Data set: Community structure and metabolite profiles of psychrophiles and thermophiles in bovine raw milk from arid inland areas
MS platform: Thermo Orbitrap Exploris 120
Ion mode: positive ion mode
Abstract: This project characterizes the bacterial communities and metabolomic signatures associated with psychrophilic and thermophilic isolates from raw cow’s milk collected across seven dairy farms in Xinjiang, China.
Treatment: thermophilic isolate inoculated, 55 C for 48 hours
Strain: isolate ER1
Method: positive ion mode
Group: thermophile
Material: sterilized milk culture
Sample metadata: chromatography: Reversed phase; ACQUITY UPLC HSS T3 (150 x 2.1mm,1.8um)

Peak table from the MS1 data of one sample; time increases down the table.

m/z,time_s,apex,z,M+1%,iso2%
243.9665,48,8.4e4,-,-,-
759.1625,48,7.9e4,-,-,-
126.0549,48,7.6e4,-,-,-
207.9853,48,7.6e4,-,-,-
189.1233,48,7.2e4,-,-,-
284.0245,48,7.1e4,-,-,-
176.1281,48,6.7e4,-,-,-
252.1594,48,5.2e4,-,-,-
198.0972,48,4.0e4,-,-,-
104.0706,48,4.0e4,-,-,-
432.0113,49,4.2e5,-,-,-
423.0643,49,3.0e5,-,-,-
265.0230,49,2.3e5,-,-,-
204.0866,49,1.8e5,-,-,-
437.0163,49,1.4e5,-,-,-
401.0696,49,1.3e5,1,34,37
431.0243,49,1.1e5,-,-,-
467.9882,49,9.2e4,-,-,-
455.0013,49,7.0e4,-,-,-
388.1814,49,5.2e4,-,-,-
160.0968,49,4.6e4,-,-,-
453.9937,49,4.1e4,-,-,-
148.0968,49,3.8e4,-,-,-
151.9374,49,1.6e5,-,-,-
269.9590,49,8.6e4,-,-,-
168.0655,49,5.8e4,-,-,-
186.0761,49,5.1e4,-,-,-
299.2581,49,4.8e4,-,-,-
125.9862,49,4.1e5,-,-,-
148.9325,49,1.0e5,-,-,-
141.0064,49,4.9e4,-,-,-
222.0976,49,4.3e4,-,-,-
184.0639,50,2.4e5,-,-,-
168.9402,50,6.3e4,-,-,-
139.0502,50,4.0e4,-,-,-
144.1019,50,3.5e5,1,9,-
178.1227,50,3.0e5,1,11,-
181.9427,50,3.4e4,-,-,-
163.1229,51,3.6e4,-,-,-
166.9431,51,2.0e5,-,-,-
303.1551,51,1.4e5,-,-,-
189.0733,51,6.5e4,-,-,-
149.9404,51,4.7e5,-,-,-
189.9591,51,2.8e5,-,-,-
176.9274,51,1.7e5,-,-,-
191.9562,51,9.2e4,-,-,-
130.1226,51,8.2e4,-,-,-
194.9381,51,6.0e4,-,-,-
174.1489,51,5.6e4,-,-,-
217.0682,51,3.6e4,-,-,-
102.0908,51,1.6e5,-,-,-
124.0869,51,1.5e5,-,-,-
178.9245,51,6.8e4,-,-,-
175.9543,51,6.3e4,-,-,-
135.9256,51,4.2e4,-,-,-
217.9539,51,3.9e4,-,-,-
245.1914,51,3.4e4,-,-,-
521.3350,52,4.8e5,1,27,30
684.1735,52,8.3e4,-,-,-
593.1576,52,7.4e4,1,53,-
178.9494,52,7.4e4,-,-,-
113.0345,52,6.7e4,-,-,-
227.4999,52,5.8e4,-,-,-
682.1765,52,5.6e4,-,-,-
129.9344,52,4.8e4,-,-,-
648.1975,52,4.2e4,-,-,-
242.1751,52,4.5e5,3,46,-
485.3583,52,3.0e5,1,32,8
102.0912,52,2.3e5,-,-,-
264.1881,52,9.6e4,-,-,-
173.9603,52,6.0e4,-,-,-
110.0600,52,5.6e4,-,-,-
271.1779,52,5.0e4,-,-,-
519.1387,52,4.9e4,1,50,-
138.0913,52,4.2e4,-,-,-
153.9368,52,4.2e4,-,-,-
187.1265,52,4.1e4,-,-,-
228.1777,52,3.9e4,-,-,-
172.1333,52,3.6e4,-,-,-
265.1960,52,2.5e5,2,31,-
362.7590,52,2.4e5,2,46,-
174.9569,52,2.3e5,-,-,-
122.0964,52,2.3e5,-,-,-
203.1782,52,2.1e5,-,-,-
293.1909,52,1.9e5,2,37,-
384.7720,52,1.8e5,2,48,-
315.2040,52,1.3e5,2,46,-
199.1567,52,1.1e5,2,21,-
208.1334,52,1.1e5,-,-,-
165.1135,52,1.1e5,-,-,-
108.0808,52,9.9e4,-,-,-
441.3323,52,8.2e4,-,-,-
172.1696,52,8.0e4,-,-,-
185.9796,52,4.6e4,-,-,-
370.3550,52,4.1e4,-,-,-
283.1752,52,3.9e4,-,-,-
252.1091,52,3.5e4,-,-,-
477.3089,52,3.5e4,-,-,-
182.0811,52,3.4e4,-,-,-
113.9636,53,4.4e5,-,-,-
